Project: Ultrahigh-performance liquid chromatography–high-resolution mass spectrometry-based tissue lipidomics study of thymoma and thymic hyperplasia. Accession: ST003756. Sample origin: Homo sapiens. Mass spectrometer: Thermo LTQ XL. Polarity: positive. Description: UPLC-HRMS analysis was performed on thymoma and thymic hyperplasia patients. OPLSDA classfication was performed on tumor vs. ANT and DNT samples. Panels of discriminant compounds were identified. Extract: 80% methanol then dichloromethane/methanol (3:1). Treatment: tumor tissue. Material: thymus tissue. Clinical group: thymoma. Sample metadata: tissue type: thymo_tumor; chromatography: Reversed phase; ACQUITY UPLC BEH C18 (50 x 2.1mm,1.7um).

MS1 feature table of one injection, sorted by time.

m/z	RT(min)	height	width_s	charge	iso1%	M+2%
176.041	0.54	3.4e4	4	-	-	-
265.957	0.54	2.9e4	5	-	-	-
253.948	0.54	2.7e4	4	-	-	-
316.857	0.54	2.5e4	5	-	-	-
201.934	0.54	2.4e4	6	-	-	-
196.983	0.54	2.2e4	4	-	-	-
192.015	0.54	1.8e4	6	-	-	-
240.839	0.54	1.8e4	6	-	-	-
192.910	0.54	1.7e4	4	-	-	-
384.844	0.54	1.7e4	4	-	-	-
306.829	0.54	1.5e4	4	-	-	-
245.954	0.54	1.5e4	7	-	-	-
241.559	0.54	1.5e4	8	-	-	-
290.855	0.54	1.4e4	4	-	-	-
162.103	0.54	1.1e4	7	-	-	-
164.909	0.55	8.2e4	5	-	-	-
166.123	0.55	7.2e4	7	-	-	-
137.071	0.55	4.9e4	7	-	-	-
409.188	0.55	4.5e4	8	-	-	-
160.133	0.55	4.1e4	8	-	-	-
326.886	0.55	3.6e4	6	-	-	-
108.948	0.55	3.5e4	7	-	-	-
124.922	0.55	3.4e4	8	-	-	-
207.014	0.55	3.4e4	8	-	-	-
176.066	0.55	3.3e4	4	-	-	-
264.845	0.55	3.0e4	7	-	-	-
286.952	0.55	2.8e4	4	-	-	-
229.980	0.55	2.7e4	7	-	-	-
428.136	0.55	2.6e4	7	-	-	-
206.886	0.55	2.0e4	4	-	-	-
123.971	0.55	1.9e4	7	-	-	-
266.842	0.55	1.7e4	4	-	-	-
246.186	0.55	1.4e4	8	-	-	-
197.101	0.55	1.2e4	8	-	-	-
248.871	0.57	8.9e4	5	-	-	-
150.058	0.57	6.9e4	8	-	-	-
262.238	0.57	3.8e4	9	-	-	-
180.883	0.57	2.9e4	6	-	-	-
570.244	0.57	2.9e4	5	-	-	-
250.868	0.57	2.8e4	6	-	-	-
133.060	0.57	2.3e4	13	-	-	-
585.285	0.57	2.1e4	10	-	-	-
303.912	0.57	1.7e4	4	-	-	-
233.078	0.57	1.6e4	9	-	-	-
342.860	0.57	1.4e4	4	-	-	-
118.088	0.57	1.4e4	8	-	-	-
162.077	0.57	1.4e4	9	-	-	-
152.956	0.57	1.3e4	5	-	-	-
453.179	0.58	7.0e4	8	-	-	-
130.050	0.58	4.6e4	16	-	-	-
428.334	0.58	2.6e4	6	-	-	-
205.097	0.58	2.6e4	10	-	-	-
274.873	0.58	2.2e4	4	-	-	-
453.194	0.58	2.1e4	10	-	-	-
235.180	0.58	1.6e4	7	-	-	-
104.071	0.58	1.6e4	16	-	-	-
144.102	0.58	1.3e4	12	-	-	-
207.998	0.60	6.8e4	9	-	-	-
120.065	0.60	6.0e4	11	-	-	-
682.427	0.60	4.0e4	6	1	47	-
166.951	0.60	2.4e4	6	-	-	-
706.346	0.60	1.3e4	5	-	-	-
274.252	0.61	5.4e4	9	-	-	-
312.230	0.61	4.1e4	4	-	-	-
106.049	0.61	3.5e4	14	-	-	-
406.355	0.61	2.5e4	4	-	-	-
318.286	0.61	2.5e4	9	-	-	-
275.291	0.61	2.2e4	7	-	-	-
444.308	0.61	2.0e4	7	-	-	-
105.042	0.61	1.9e4	8	-	-	-
454.155	0.61	1.7e4	5	-	-	-
200.167	0.61	1.6e4	11	-	-	-
198.392	0.61	1.6e4	14	-	-	-
260.259	0.61	1.2e4	4	-	-	-
576.321	0.61	1.1e4	10	-	-	-
400.281	0.63	9.9e4	6	1	16	-
576.315	0.63	3.3e4	6	-	-	-
618.325	0.63	2.9e4	8	-	-	-
426.147	0.63	2.7e4	11	-	-	-
742.427	0.63	2.1e4	4	-	-	-
851.395	0.63	2.0e4	5	-	-	-
160.134	0.63	1.6e4	7	-	-	-
818.408	0.63	1.5e4	4	-	-	-
283.742	0.64	7.4e4	18	-	-	-
198.311	0.64	6.5e4	13	-	-	-
644.450	0.64	5.3e4	6	1	51	-
391.352	0.64	4.8e4	8	-	-	-
660.446	0.64	4.5e4	5	1	38	-
453.134	0.64	2.4e4	7	-	-	-
966.214	0.64	2.2e4	7	-	-	-
230.175	0.64	1.9e4	8	-	-	-
334.295	0.64	1.9e4	11	-	-	-
711.474	0.64	1.8e4	6	-	-	-
113.293	0.64	1.7e4	7	-	-	-
400.288	0.64	1.5e4	6	-	-	-
483.247	0.64	1.3e4	4	-	-	-
275.270	0.66	7.0e4	9	-	-	-
770.458	0.66	5.9e4	6	1	48	-
244.264	0.66	4.1e4	6	-	-	-
406.351	0.66	3.4e4	9	-	-	-
